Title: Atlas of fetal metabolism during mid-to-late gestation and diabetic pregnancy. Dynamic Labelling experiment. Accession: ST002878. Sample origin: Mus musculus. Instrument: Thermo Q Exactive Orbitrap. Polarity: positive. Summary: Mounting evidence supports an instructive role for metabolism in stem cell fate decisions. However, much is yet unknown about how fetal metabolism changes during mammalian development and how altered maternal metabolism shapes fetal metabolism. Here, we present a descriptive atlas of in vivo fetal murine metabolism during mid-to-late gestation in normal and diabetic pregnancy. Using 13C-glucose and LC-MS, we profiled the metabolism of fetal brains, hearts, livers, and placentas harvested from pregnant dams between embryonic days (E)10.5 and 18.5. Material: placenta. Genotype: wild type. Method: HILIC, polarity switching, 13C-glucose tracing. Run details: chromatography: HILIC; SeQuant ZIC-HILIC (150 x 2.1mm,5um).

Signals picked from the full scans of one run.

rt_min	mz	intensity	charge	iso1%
19.68	112.116	3.8e3	-	-
19.68	352.937	3.6e3	-	-
19.68	126.055	3.5e3	-	-
19.68	225.184	3.3e3	-	-
19.68	244.945	3.2e3	-	-
19.68	166.086	3.1e3	-	-
19.68	285.180	2.8e3	-	-
19.73	280.983	7.1e3	-	-
19.73	212.164	3.2e3	-	-
19.73	213.148	2.6e3	-	-
19.79	127.050	6.2e3	-	-
19.79	534.840	2.9e3	-	-
19.79	188.092	2.8e3	-	-
19.84	145.019	5.0e4	-	-
19.84	257.967	2.3e4	-	-
19.84	144.043	1.5e4	-	-
19.84	221.017	1.1e4	-	-
19.84	282.925	4.5e3	-	-
19.84	195.138	3.0e3	-	-
19.84	203.052	2.9e3	-	-
19.90	102.013	7.8e4	-	-
19.90	390.876	8.5e3	-	-
19.90	199.997	5.7e3	-	-
19.90	140.107	4.2e3	-	-
19.90	353.920	3.9e3	-	-
19.90	299.257	3.6e3	-	-
19.90	212.050	3.5e3	-	-
19.90	130.032	3.3e3	-	-
19.90	368.894	2.9e3	-	-
19.90	241.216	2.9e3	-	-
19.95	233.967	6.4e4	-	-
19.95	198.001	6.2e4	-	-
19.95	360.901	6.6e3	-	-
19.95	236.081	5.3e3	-	-
19.95	235.964	5.3e3	-	-
19.95	277.094	4.3e3	-	-
19.95	255.231	3.3e3	-	-
19.95	97.076	3.1e3	-	-
19.95	148.060	2.6e3	-	-
20.01	351.936	2.4e4	-	-
20.01	273.959	2.2e4	-	-
20.01	260.942	6.8e3	-	-
20.01	538.838	5.0e3	-	-
20.01	138.091	4.1e3	-	-
20.01	112.108	4.0e3	-	-
20.01	298.959	3.3e3	-	-
20.01	240.170	3.3e3	-	-
20.01	229.143	3.2e3	-	-
20.01	184.097	3.1e3	-	-
20.01	329.954	3.1e3	-	-
20.01	434.333	3.0e3	-	-
20.01	594.805	2.6e3	-	-
20.06	180.002	1.7e4	-	-
20.06	293.933	1.2e4	-	-
20.06	453.871	8.3e3	-	-
20.06	112.076	7.8e3	-	-
20.06	312.944	4.6e3	-	-
20.06	141.127	3.9e3	-	-
20.06	276.932	3.8e3	-	-
20.06	215.016	3.3e3	-	-
20.06	174.013	3.2e3	-	-
20.06	240.122	2.8e3	-	-
20.06	299.956	2.7e3	-	-
20.06	293.946	2.7e3	-	-
20.12	300.922	9.2e3	-	-
20.12	338.906	8.3e3	-	-
20.12	212.059	6.9e3	-	-
20.12	569.955	5.8e3	-	-
20.12	158.165	5.6e3	-	-
20.12	187.096	3.8e3	-	-
20.12	298.914	3.8e3	-	-
20.12	445.118	3.8e3	-	-
20.12	170.081	3.6e3	-	-
20.12	220.924	3.3e3	-	-
20.12	334.960	3.0e3	-	-
20.12	213.184	2.8e3	-	-
20.17	212.063	8.0e3	-	-
20.17	186.045	5.6e3	-	-
20.17	315.079	3.6e3	-	-
20.17	313.941	3.5e3	-	-
20.22	95.061	5.7e4	-	-
20.22	410.017	4.2e3	-	-
20.22	313.933	3.8e3	-	-
20.22	105.070	3.4e3	-	-
20.28	102.013	7.9e4	-	-
20.28	274.943	6.3e4	-	-
20.28	554.814	6.2e3	-	-
20.28	223.980	5.4e3	-	-
20.28	335.944	4.2e3	-	-
20.28	392.286	3.9e3	-	-
20.28	431.890	3.8e3	-	-
20.28	96.045	3.6e3	-	-
20.28	259.964	3.0e3	-	-
20.28	166.086	2.7e3	-	-
20.28	170.092	2.6e3	-	-
20.33	311.944	2.8e4	-	-
20.33	209.068	1.6e4	-	-
20.33	378.899	1.4e4	-	-
20.33	251.978	1.0e4	-	-
20.33	454.855	4.6e3	-	-
